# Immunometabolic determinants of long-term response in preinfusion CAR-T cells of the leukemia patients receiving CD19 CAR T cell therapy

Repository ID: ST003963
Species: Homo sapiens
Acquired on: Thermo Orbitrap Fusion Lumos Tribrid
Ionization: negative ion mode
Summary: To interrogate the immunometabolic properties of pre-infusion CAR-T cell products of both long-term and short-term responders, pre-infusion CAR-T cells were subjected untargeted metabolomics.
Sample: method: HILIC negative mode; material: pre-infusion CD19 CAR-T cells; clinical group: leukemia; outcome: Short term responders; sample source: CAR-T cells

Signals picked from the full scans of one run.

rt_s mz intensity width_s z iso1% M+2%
527 78.9591 2.2e7 5 1 0 1
527 292.9234 6.0e6 10 - - -
527 134.0473 9.9e5 4 - - -
527 196.8951 8.1e5 11 - - -
527 316.8690 4.1e5 9 - - -
528 306.0767 7.5e5 6 1 11 5
528 96.9696 3.7e7 12 1 0 1
529 176.9360 1.6e7 12 - - -
529 390.9005 5.2e5 9 - - -
529 196.9510 4.8e5 11 - - -
530 414.8461 3.8e6 8 - - -
530 512.8229 1.3e6 8 - - -
530 158.9255 6.9e5 11 - - -
530 78.9591 2.1e7 5 - - -
530 436.8280 3.7e5 13 - - -
532 119.0350 5.2e5 3 - - -
533 78.9591 1.5e7 4 - - -
533 314.9054 2.2e6 18 - - -
533 114.0276 3.7e5 5 - - -
534 112.9993 3.1e5 8 - - -
535 132.0302 6.9e5 2 - - -
536 202.0612 4.4e5 10 - - -
536 202.0901 7.2e5 9 - - -
536 119.0350 5.9e5 8 - - -
536 202.0580 3.2e5 8 - - -
537 198.9183 1.0e6 20 - - -
537 132.0303 9.7e5 6 1 4 -
537 112.9856 8.9e5 7 - - -
537 336.8872 7.4e5 13 - - -
537 114.0276 4.5e5 4 - - -
537 314.8802 4.3e5 11 - - -
537 322.0446 4.0e5 5 1 11 -
537 434.8642 4.0e5 13 - - -
538 192.0234 8.0e5 57 - - -
538 154.9752 3.6e5 7 - - -
539 112.9856 8.7e5 6 - - -
539 114.0276 4.6e5 2 - - -
540 362.0508 1.1e6 5 1 11 -
540 85.0044 3.5e5 7 - - -
541 75.0088 6.4e5 17 - - -
542 113.0214 3.8e5 11 - - -
542 259.0223 3.5e5 7 - - -
544 111.0089 8.9e5 58 - - -
544 119.0350 5.7e5 358 - - -
544 194.0388 4.7e5 57 - - -
544 113.0213 3.9e5 4 - - -
545 357.1037 3.7e7 4 1 14 3
545 195.0449 1.5e7 57 1 7 2
545 455.0806 4.5e6 5 1 13 4
545 477.0626 1.3e6 4 1 14 4
545 715.2155 3.8e5 3 1 25 -
545 479.0264 3.7e5 6 1 15 -
545 111.0201 3.1e5 45 - - -
546 191.0199 1.1e7 57 - - -
546 513.0860 7.4e5 3 1 14 -
546 155.0018 5.9e5 25 - - -
546 154.9751 1.9e6 4 1 2 1
546 202.0643 7.6e5 17 - - -
546 96.9602 7.1e5 5 - - -
546 114.0276 4.8e5 7 - - -
547 140.0118 4.8e5 15 - - -
547 173.1043 3.6e5 7 1 5 -
549 75.0087 5.7e5 2 - - -
549 96.9603 1.1e6 5 - - -
549 333.0593 5.4e5 4 1 12 -
550 606.0748 1.3e6 4 1 21 6
552 96.9696 7.8e6 5 - - -
552 78.9591 5.1e6 13 - - -
552 445.0532 5.2e5 4 1 14 -
552 259.0223 3.4e5 5 1 9 -
556 96.9603 1.2e6 4 - - -
556 117.0194 3.1e5 5 - - -
557 96.9695 7.1e6 6 - - -
558 565.0480 6.2e5 4 1 16 4
559 96.9603 1.2e7 4 1 0 5
559 194.9374 5.8e5 5 - - -
559 174.9376 4.3e5 5 - - -
559 216.9190 3.1e5 5 - - -
560 194.9279 9.9e5 3 - - -
562 96.9603 8.1e6 4 - - -
562 78.9592 3.4e6 3 - - -
564 114.0277 4.4e5 11 - - -
565 96.9696 5.4e6 19 - - -
567 155.0019 5.6e5 19 - - -
567 78.9591 3.1e6 3 - - -
574 78.9591 3.0e6 5 - - -
575 114.0277 3.4e5 4 - - -
577 78.9592 2.5e6 3 - - -
577 114.0277 3.1e5 6 - - -
584 96.9696 3.3e6 7 - - -
584 78.9590 1.4e6 2 - - -
588 201.0260 3.4e6 20 - - -
588 238.9812 3.2e5 21 1 13 15
589 203.0225 4.5e5 20 1 7 -
589 202.0278 4.9e5 20 - - -
591 111.0200 3.1e5 3 - - -
592 112.9993 3.2e5 46 - - -
593 96.9696 2.1e6 20 - - -
598 96.9696 2.0e6 4 - - -
605 78.9592 1.1e6 3 - - -
606 111.0200 3.1e5 5 - - -
608 96.9697 1.9e6 2 - - -
610 96.9697 1.9e6 3 - - -
613 111.0201 3.2e5 4 - - -
618 111.0201 3.3e5 3 - - -
619 96.9697 1.9e6 4 - - -
621 96.9697 1.7e6 3 - - -
629 111.0201 3.2e5 6 - - -
656 96.9697 1.3e6 3 - - -
663 111.0201 3.7e5 25 - - -
663 112.9992 3.1e5 2 - - -
672 111.0201 3.8e5 9 - - -
680 134.0473 1.7e6 214 1 6 -
680 217.0029 1.4e6 41 - - -
682 112.9993 3.4e5 9 - - -
689 111.0201 4.0e5 16 - - -
689 232.9754 1.5e6 102 - - -
692 89.0245 8.7e5 222 - - -
692 112.9993 3.4e5 6 - - -
698 111.0201 3.9e5 6 - - -
698 112.9993 3.3e5 4 1 5 -
698 75.0088 6.4e5 198 - - -
706 111.0201 3.6e5 178 - - -
708 112.9993 3.5e5 4 - - -
715 191.0198 1.0e6 185 - - -
723 85.0044 3.3e5 2 - - -
725 85.0043 3.3e5 3 - - -
737 119.0170 3.7e5 11 - - -
742 119.0170 3.7e5 4 - - -
747 255.2329 4.9e5 339 - - -
754 119.0170 4.5e5 13 - - -
761 283.2641 4.0e5 208 - - -
777 146.9660 4.8e5 165 - - -
791 194.9060 3.9e5 139 - - -
793 75.0087 3.3e5 9 - - -
823 75.0087 3.2e5 14 - - -
825 202.0898 3.4e5 11 - - -
835 121.0295 3.2e5 13 - - -
851 202.0897 3.3e5 6 - - -
852 75.0087 3.1e5 17 - - -
853 155.0018 1.9e6 120 - - -
854 202.0643 3.5e5 54 - - -
862 121.0295 3.7e5 47 - - -
862 310.9020 3.1e5 169 - - -
867 293.1758 7.1e5 139 - - -
867 248.9731 6.8e5 146 - - -
867 292.8914 5.1e5 171 - - -
873 75.0087 3.2e5 43 - - -
875 94.9806 4.1e5 126 - - -
876 202.0900 3.2e5 7 - - -
882 232.9246 2.2e6 157 - - -
882 256.9610 1.2e6 116 - - -
883 119.0170 1.2e6 118 - - -
886 172.9578 1.0e6 116 - - -
886 121.0295 3.6e5 11 - - -
891 179.0381 4.7e5 114 - - -
894 85.0043 1.3e6 138 - - -
894 263.9496 4.2e5 118 - - -
895 112.9856 6.3e6 132 - - -
895 287.9941 4.1e6 68 1 14 -
895 121.0295 3.7e5 6 - - -
895 263.9398 3.7e5 76 - - -
895 242.1761 3.7e5 113 - - -
896 196.9946 6.1e5 104 - - -
897 116.9285 1.5e6 158 - - -
897 158.9391 8.9e5 119 - - -
897 135.9451 5.6e5 65 - - -
